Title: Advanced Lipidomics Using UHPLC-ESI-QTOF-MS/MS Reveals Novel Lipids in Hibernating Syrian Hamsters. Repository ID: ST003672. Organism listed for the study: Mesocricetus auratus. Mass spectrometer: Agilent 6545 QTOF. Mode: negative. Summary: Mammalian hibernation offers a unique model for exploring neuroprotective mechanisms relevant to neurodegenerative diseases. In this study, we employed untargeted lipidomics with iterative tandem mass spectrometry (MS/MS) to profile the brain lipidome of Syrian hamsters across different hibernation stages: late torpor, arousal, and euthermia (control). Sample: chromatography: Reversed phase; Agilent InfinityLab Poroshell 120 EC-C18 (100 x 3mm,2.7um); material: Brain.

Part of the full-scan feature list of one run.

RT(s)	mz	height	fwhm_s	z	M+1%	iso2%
326	96.960	5.8e2	24	-	-	-
326	1023.975	5.0e2	40	-	-	-
327	703.491	1.0e3	6	1	52	-
327	636.520	1.4e3	3	1	25	-
327	187.097	8.9e2	7	-	-	-
327	1051.974	8.6e2	10	-	-	-
327	639.494	6.7e2	5	-	-	-
327	132.923	6.2e2	5	-	-	-
327	687.483	5.1e2	6	-	-	-
328	901.543	6.0e2	6	-	-	-
328	470.278	2.5e3	109	-	-	-
328	597.430	1.3e3	4	-	-	-
328	747.515	5.9e2	14	-	-	-
329	520.282	5.1e2	74	-	-	-
329	467.410	4.9e2	10	-	-	-
329	660.427	6.5e2	5	-	-	-
330	742.538	1.1e3	5	1	61	-
330	756.519	7.4e2	12	1	59	-
330	1052.476	6.1e2	10	-	-	-
330	904.617	5.0e2	7	1	70	-
330	1010.472	1.1e3	9	2	119	-
330	1000.485	1.0e3	10	-	-	-
330	731.519	7.7e2	6	-	-	-
331	958.480	3.3e3	6	2	104	-
331	1051.474	9.2e2	9	-	-	-
331	102.931	6.3e2	14	-	-	-
331	902.603	6.1e2	6	-	-	-
331	171.138	5.1e2	8	-	-	-
331	730.506	5.1e2	16	-	-	-
332	969.471	1.3e3	10	2	80	-
332	376.285	9.7e2	6	-	-	-
332	80.964	4.9e2	7	-	-	-
332	497.340	1.3e3	5	1	29	33
333	127.055	1.7e3	14	-	-	-
333	729.506	8.0e2	11	-	-	-
333	98.939	8.0e2	9	-	-	-
333	752.494	6.9e2	5	-	-	-
333	823.530	5.3e2	8	-	-	-
333	337.235	5.3e2	6	-	-	-
333	1021.468	5.7e2	12	2	92	-
333	983.993	5.2e2	14	-	-	-
333	459.368	1.6e3	4	1	30	-
333	101.061	7.6e2	3	-	-	-
334	832.570	1.9e3	6	-	-	-
334	820.524	1.8e3	5	1	51	74
334	126.058	6.5e2	16	-	-	-
334	341.269	5.6e2	7	-	-	-
334	148.982	4.9e2	9	-	-	-
335	405.285	5.1e2	27	-	-	-
335	102.964	4.9e2	11	-	-	-
336	365.267	5.5e2	13	-	-	-
336	485.384	9.9e2	4	-	-	-
336	167.975	6.6e2	9	-	-	-
337	93.045	6.0e2	2	-	-	-
337	120.039	5.2e2	11	-	-	-
337	419.301	4.9e2	52	-	-	-
337	375.326	7.0e2	3	-	-	-
337	879.614	5.1e2	10	-	-	-
338	147.004	1.1e3	24	-	-	-
338	156.943	5.4e2	9	-	-	-
339	517.297	9.0e2	12	-	-	-
339	123.968	5.9e2	14	-	-	-
339	858.584	6.0e2	21	-	-	-
339	389.291	6.1e2	23	-	-	-
340	734.913	1.9e3	4	1	44	-
340	418.326	5.7e2	9	-	-	-
340	751.535	6.8e2	14	1	52	-
340	775.914	5.9e2	5	2	90	-
340	124.966	5.0e2	16	-	-	-
341	735.414	1.3e3	5	2	66	-
341	469.290	1.1e3	3	-	-	-
341	798.528	1.1e3	5	-	-	-
341	142.020	6.3e2	12	-	-	-
341	182.970	5.9e2	13	-	-	-
341	442.390	7.6e2	4	-	-	-
341	337.236	5.7e2	6	-	-	-
341	117.019	5.7e2	11	-	-	-
341	942.005	5.5e2	99	-	-	-
342	440.382	5.7e2	22	-	-	-
342	514.323	5.4e2	12	-	-	-
343	799.531	7.1e2	5	-	-	-
343	519.348	5.2e2	22	-	-	-
344	782.533	8.2e2	5	1	53	-
344	863.619	5.5e2	5	-	-	-
344	477.358	6.7e2	7	-	-	-
344	176.949	5.6e2	26	-	-	-
345	468.406	1.5e3	5	1	37	-
345	1098.047	1.2e3	5	-	-	-
345	1109.039	8.0e2	5	2	132	-
345	116.972	6.7e2	19	-	-	-
345	1099.552	6.5e2	6	-	-	-
345	759.535	5.2e2	6	-	-	-
345	369.300	5.0e2	6	-	-	-
345	1150.040	5.5e2	6	2	118	-
346	862.616	1.1e3	6	-	-	-
346	1098.549	1.4e3	5	2	71	-
347	517.400	6.1e2	5	-	-	-
347	271.227	5.6e2	8	-	-	-
347	445.367	5.0e2	5	-	-	-
347	499.379	1.3e3	5	1	48	-
